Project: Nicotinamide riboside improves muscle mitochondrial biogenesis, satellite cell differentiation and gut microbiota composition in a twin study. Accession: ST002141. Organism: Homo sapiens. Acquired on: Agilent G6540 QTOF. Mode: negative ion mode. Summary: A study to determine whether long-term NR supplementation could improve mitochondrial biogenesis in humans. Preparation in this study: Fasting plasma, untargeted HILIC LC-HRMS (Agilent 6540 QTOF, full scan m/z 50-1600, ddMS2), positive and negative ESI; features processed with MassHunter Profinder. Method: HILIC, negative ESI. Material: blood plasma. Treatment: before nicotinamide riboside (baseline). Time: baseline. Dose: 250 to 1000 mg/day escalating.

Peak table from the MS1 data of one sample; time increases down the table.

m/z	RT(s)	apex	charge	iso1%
647.003	60	8.2e2	-	-
360.992	61	1.1e3	-	-
719.005	61	1.2e3	-	-
681.005	61	1.1e3	-	-
580.995	61	1.1e3	-	-
746.552	61	1.1e3	-	-
296.996	61	1.0e3	-	-
869.011	61	9.2e2	-	-
330.995	61	8.8e2	-	-
342.988	62	1.3e3	-	-
508.994	62	1.3e3	-	-
757.008	62	1.2e3	-	-
621.003	62	1.2e3	-	-
317.001	62	1.2e3	-	-
731.009	62	1.2e3	-	-
332.997	62	1.2e3	-	-
280.995	62	1.2e3	-	-
537.006	62	1.2e3	-	-
737.007	62	1.2e3	-	-
663.002	62	1.2e3	-	-
601.004	62	1.2e3	-	-
779.010	62	1.2e3	-	-
687.002	62	1.1e3	-	-
721.008	62	1.1e3	-	-
590.997	62	1.1e3	-	-
653.001	62	1.1e3	-	-
410.994	62	1.1e3	-	-
627.006	62	1.1e3	-	-
631.001	62	1.1e3	-	-
289.001	62	1.1e3	-	-
556.997	62	1.0e3	-	-
528.992	62	1.0e3	-	-
176.998	62	1.0e3	-	-
693.012	62	9.8e2	-	-
657.004	62	9.6e2	-	-
703.003	62	9.6e2	-	-
767.006	62	9.5e2	-	-
853.001	62	9.3e2	-	-
781.006	62	9.2e2	-	-
735.002	62	9.0e2	-	-
248.996	62	9.0e2	-	-
811.014	62	8.7e2	-	-
845.006	62	8.7e2	-	-
841.010	62	8.6e2	-	-
881.011	62	8.5e2	-	-
765.016	62	8.5e2	-	-
849.009	62	8.4e2	-	-
208.985	62	8.4e2	-	-
212.991	62	8.4e2	-	-
983.002	62	8.3e2	-	-
190.995	62	8.1e2	-	-
833.014	62	8.0e2	-	-
865.010	62	7.9e2	-	-
577.003	62	1.3e3	-	-
643.000	62	1.3e3	-	-
685.002	62	1.3e3	-	-
550.998	62	1.2e3	-	-
615.000	62	1.2e3	-	-
493.001	62	1.2e3	-	-
605.000	62	1.2e3	-	-
600.995	62	1.2e3	-	-
502.996	62	1.2e3	-	-
402.996	62	1.2e3	-	-
574.998	62	1.2e3	-	-
629.002	62	1.2e3	-	-
442.994	62	1.2e3	-	-
651.004	62	1.1e3	-	-
673.002	62	1.1e3	-	-
476.988	62	1.1e3	-	-
602.995	62	1.1e3	-	-
665.003	62	1.1e3	-	-
526.994	62	1.1e3	-	-
625.001	62	1.1e3	-	-
362.993	62	1.1e3	-	-
691.007	62	1.1e3	-	-
292.987	62	1.1e3	-	-
593.000	62	1.0e3	-	-
257.002	62	1.0e3	-	-
751.003	62	1.0e3	-	-
224.996	62	1.0e3	-	-
787.006	62	9.9e2	-	-
320.995	62	9.8e2	-	-
795.007	62	9.7e2	-	-
799.002	62	9.5e2	-	-
310.992	62	9.5e2	-	-
223.001	62	9.2e2	-	-
758.998	62	9.1e2	-	-
293.176	62	9.1e2	-	-
348.993	62	9.0e2	-	-
803.005	62	8.9e2	-	-
793.003	62	8.9e2	-	-
222.984	62	8.9e2	-	-
893.008	62	8.7e2	-	-
861.009	62	8.6e2	-	-
747.004	62	8.4e2	-	-
883.004	62	8.4e2	-	-
955.010	62	8.2e2	-	-
857.006	62	8.2e2	-	-
809.011	62	8.2e2	-	-
344.990	63	1.3e3	-	-
378.997	63	1.2e3	-	-
274.993	63	1.2e3	-	-
613.003	63	1.2e3	-	-
704.998	63	1.2e3	-	-
616.997	63	1.1e3	-	-
460.997	63	1.1e3	-	-
288.997	63	1.1e3	-	-
524.998	63	1.1e3	-	-
240.989	63	1.0e3	-	-
839.012	63	1.0e3	-	-
671.000	63	9.8e2	-	-
538.993	63	9.8e2	-	-
312.991	63	9.7e2	-	-
711.001	63	9.7e2	-	-
283.000	63	9.6e2	-	-
677.003	63	9.6e2	-	-
726.998	63	9.4e2	-	-
206.988	63	9.2e2	-	-
146.988	63	8.9e2	-	-
847.012	63	8.6e2	-	-
851.001	63	8.5e2	-	-
825.011	63	8.0e2	-	-
266.987	63	7.9e2	-	-
641.001	64	1.2e3	-	-
256.987	64	1.2e3	-	-
352.991	64	1.1e3	-	-
346.996	64	1.1e3	-	-
695.003	64	1.1e3	-	-
558.999	64	1.1e3	-	-
646.995	64	1.0e3	-	-
424.998	64	9.5e2	-	-
483.004	64	9.2e2	-	-
953.011	64	8.5e2	-	-
919.008	64	8.0e2	-	-
811.005	64	9.5e2	-	-
627.001	64	9.2e2	-	-
521.002	65	1.2e3	-	-
470.990	65	1.1e3	-	-
312.993	65	9.3e2	-	-
262.995	65	1.2e3	-	-
863.007	65	9.1e2	-	-
424.991	66	1.1e3	-	-
503.005	66	9.3e2	-	-
773.002	66	7.9e2	-	-
476.995	67	1.0e3	-	-
774.998	67	8.9e2	-	-
785.006	67	8.7e2	-	-
310.998	67	8.0e2	-	-
506.997	67	1.1e3	-	-
709.000	67	9.1e2	-	-
723.000	67	8.0e2	-	-
298.995	68	1.0e3	-	-
716.996	68	8.9e2	-	-
539.000	68	8.8e2	-	-
518.998	68	1.1e3	-	-
636.349	68	1.0e3	-	-
484.997	68	9.9e2	-	-
700.999	69	1.0e3	-	-
524.334	69	8.4e2	-	-
745.005	70	9.7e2	-	-
783.007	70	9.5e2	-	-
284.992	70	9.3e2	-	-
181.050	70	8.3e2	-	-
693.000	70	8.0e2	-	-
517.002	71	1.0e3	-	-
426.996	71	1.0e3	-	-
494.999	71	9.7e2	-	-
715.003	71	9.0e2	-	-
420.998	71	8.4e2	-	-
575.000	71	8.0e2	-	-
373.003	72	1.1e3	-	-
632.319	72	1.1e3	-	-
428.992	72	8.9e2	-	-
522.999	72	1.1e3	-	-
334.995	72	1.1e3	-	-
286.990	72	1.1e3	-	-
406.990	72	9.8e2	-	-
689.004	72	9.0e2	-	-
318.994	72	8.6e2	-	-
492.997	72	8.5e2	-	-
702.999	72	7.9e2	-	-
464.999	73	1.2e3	-	-
1059.664	73	1.1e3	-	-
379.000	73	9.6e2	-	-
1035.664	73	1.2e3	-	-
487.003	73	9.9e2	-	-
617.002	73	9.6e2	-	-
480.311	73	9.3e2	-	-
705.007	73	8.8e2	-	-
362.987	73	8.5e2	-	-
320.990	73	8.0e2	-	-
352.986	74	9.7e2	-	-
342.991	74	8.0e2	-	-
656.317	75	1.0e3	-	-
113.989	75	8.4e2	-	-
418.991	75	1.2e3	-	-
488.997	75	1.0e3	-	-
538.315	75	9.1e2	-	-
614.345	75	9.0e2	-	-
776.999	75	8.0e2	-	-
1111.690	76	9.9e2	1	88
553.003	76	8.9e2	-	-
744.997	76	8.3e2	-	-
1109.676	76	9.9e2	-	-
558.329	76	9.2e2	-	-
907.015	76	8.4e2	-	-
781.000	76	8.0e2	-	-
611.002	76	8.0e2	-	-
905.004	76	8.0e2	-	-
468.999	77	1.1e3	-	-
378.996	77	9.4e2	-	-
558.996	77	9.4e2	-	-
403.001	77	8.1e2	-	-
481.003	77	8.1e2	-	-
405.003	77	8.0e2	-	-
556.318	78	1.1e3	-	-
224.061	78	9.9e2	-	-
804.996	78	9.0e2	-	-
640.994	78	8.8e2	-	-
490.993	78	1.2e3	-	-
396.993	78	1.1e3	-	-
460.998	78	1.1e3	-	-
622.999	78	1.1e3	-	-
224.997	78	8.6e2	-	-
794.997	78	8.5e2	-	-
476.987	78	8.1e2	-	-
639.010	78	8.0e2	-	-
484.997	79	1.2e3	-	-
336.991	79	1.1e3	-	-
446.995	79	1.1e3	-	-
695.011	79	1.0e3	-	-
600.997	79	9.5e2	-	-
554.344	79	9.4e2	-	-
463.002	79	8.6e2	-	-
631.003	79	1.2e3	-	-
414.996	79	1.1e3	-	-
507.000	79	1.1e3	-	-
429.000	79	1.0e3	-	-
609.002	79	9.5e2	-	-
504.308	79	8.2e2	-	-
549.000	80	1.2e3	-	-
603.004	80	1.2e3	-	-
655.003	80	1.1e3	-	-
424.996	80	1.1e3	-	-
665.000	80	1.0e3	-	-
291.006	80	9.3e2	-	-
697.010	80	9.3e2	-	-
1557.009	80	9.3e2	-	-
292.990	80	9.2e2	-	-
535.002	80	9.0e2	-	-
364.992	80	9.0e2	-	-
735.005	80	8.5e2	-	-
550.995	81	1.1e3	-	-
627.006	81	9.5e2	-	-
480.997	81	9.0e2	-	-
348.996	81	8.9e2	-	-
725.007	81	8.4e2	-	-
508.997	81	1.1e3	-	-
388.996	81	1.1e3	-	-
531.001	81	1.1e3	-	-
547.000	81	1.1e3	-	-
538.994	81	1.0e3	-	-
486.999	81	1.0e3	-	-
410.996	81	9.4e2	-	-
737.008	81	9.1e2	-	-
707.009	81	8.5e2	-	-
286.978	81	8.2e2	-	-
450.993	82	1.3e3	-	-
562.315	82	1.1e3	-	-
291.001	82	9.0e2	-	-
649.005	82	8.2e2	-	-
632.999	83	1.1e3	-	-
366.996	83	1.1e3	-	-
444.993	83	1.1e3	-	-
416.996	83	1.0e3	-	-
595.002	83	1.0e3	-	-
525.002	83	9.0e2	-	-
398.999	83	8.6e2	-	-
753.002	83	8.6e2	-	-
609.322	83	8.4e2	-	-
1103.651	83	8.1e2	-	-
1033.645	83	1.1e3	1	75
691.004	83	9.1e2	-	-
578.999	84	1.0e3	-	-
510.994	84	9.6e2	-	-
240.990	84	8.6e2	-	-
761.006	84	8.4e2	-	-
865.014	84	7.9e2	-	-
503.002	84	1.0e3	-	-
606.303	84	9.3e2	-	-
342.997	84	9.0e2	-	-
492.997	85	1.1e3	-	-
296.995	85	1.1e3	-	-
520.990	85	1.1e3	-	-
508.991	85	9.7e2	-	-
465.002	85	9.5e2	-	-
489.001	85	9.2e2	-	-
602.994	85	9.2e2	-	-
648.995	85	9.2e2	-	-
612.998	85	8.9e2	-	-
332.999	86	1.2e3	-	-
607.000	86	1.1e3	-	-
242.987	86	1.1e3	-	-
715.002	86	9.9e2	-	-
689.001	86	9.6e2	-	-
620.998	86	9.6e2	-	-
656.999	86	9.6e2	-	-
823.008	86	9.0e2	-	-
757.006	86	8.7e2	-	-
698.999	86	8.3e2	-	-
252.990	86	7.9e2	-	-
563.001	86	1.3e3	-	-
438.996	86	1.2e3	-	-
338.998	86	1.2e3	-	-
506.993	86	1.1e3	-	-
352.993	86	1.0e3	-	-
320.997	86	9.9e2	-	-
713.011	86	9.8e2	-	-
755.004	86	9.7e2	-	-
697.000	86	8.7e2	-	-
989.001	86	8.2e2	-	-
192.991	86	8.1e2	-	-
259.000	87	1.2e3	-	-
560.996	87	1.2e3	-	-
534.994	87	1.1e3	-	-
474.997	87	1.1e3	-	-
306.994	87	1.1e3	-	-
526.995	87	1.1e3	-	-
747.002	87	1.0e3	-	-
476.996	87	9.9e2	-	-
404.998	87	9.9e2	-	-
626.997	87	9.1e2	-	-
378.997	87	8.5e2	-	-
284.996	87	8.4e2	-	-
250.991	87	8.3e2	-	-
773.000	87	8.3e2	-	-
711.009	87	8.0e2	-	-
406.994	87	1.2e3	-	-
448.999	87	1.2e3	-	-
442.998	87	1.1e3	-	-
546.999	87	1.0e3	-	-
342.989	87	9.6e2	-	-
364.989	87	8.6e2	-	-
635.005	87	8.5e2	-	-
497.000	88	1.2e3	-	-
400.997	88	1.2e3	-	-
659.002	88	1.1e3	-	-
344.995	88	1.0e3	-	-
597.011	88	1.0e3	-	-
647.006	88	1.0e3	-	-
797.005	88	8.8e2	-	-
591.004	88	8.6e2	-	-
304.995	88	8.5e2	-	-
737.001	88	8.3e2	-	-
504.995	89	1.1e3	-	-
743.008	89	9.1e2	-	-
588.998	89	8.9e2	-	-
701.008	89	8.9e2	-	-
520.996	89	8.7e2	-	-
228.991	89	8.7e2	-	-
280.986	89	8.2e2	-	-
869.002	89	8.1e2	-	-
436.993	89	1.1e3	-	-
711.002	89	1.1e3	-	-
559.000	89	1.0e3	-	-
570.998	89	1.0e3	-	-
330.994	89	1.0e3	-	-
750.998	89	9.7e2	-	-
535.001	89	9.5e2	-	-
731.003	89	9.4e2	-	-
486.990	89	9.4e2	-	-
476.988	89	9.3e2	-	-
779.003	89	8.1e2	-	-
456.994	90	1.2e3	-	-
448.991	90	1.1e3	-	-
596.999	90	1.1e3	1	34
494.995	90	1.0e3	-	-
464.996	90	1.0e3	-	-
546.220	90	1.0e3	-	-
577.000	90	1.0e3	-	-
592.998	90	9.7e2	-	-
424.992	90	9.1e2	-	-
670.999	90	8.9e2	-	-
192.990	90	8.5e2	-	-
825.010	90	8.3e2	-	-
919.014	90	8.2e2	-	-
516.999	90	1.2e3	-	-
532.998	90	1.2e3	-	-
556.995	90	1.2e3	-	-
182.826	90	1.1e3	-	-
644.997	90	1.1e3	-	-
651.003	90	1.0e3	-	-
548.217	90	9.5e2	-	-
865.002	90	8.9e2	-	-
80.917	90	8.9e2	-	-
302.988	90	8.5e2	-	-
787.005	90	8.5e2	-	-
78.919	91	1.1e3	-	-
678.997	91	1.1e3	-	-
617.001	91	1.0e3	-	-
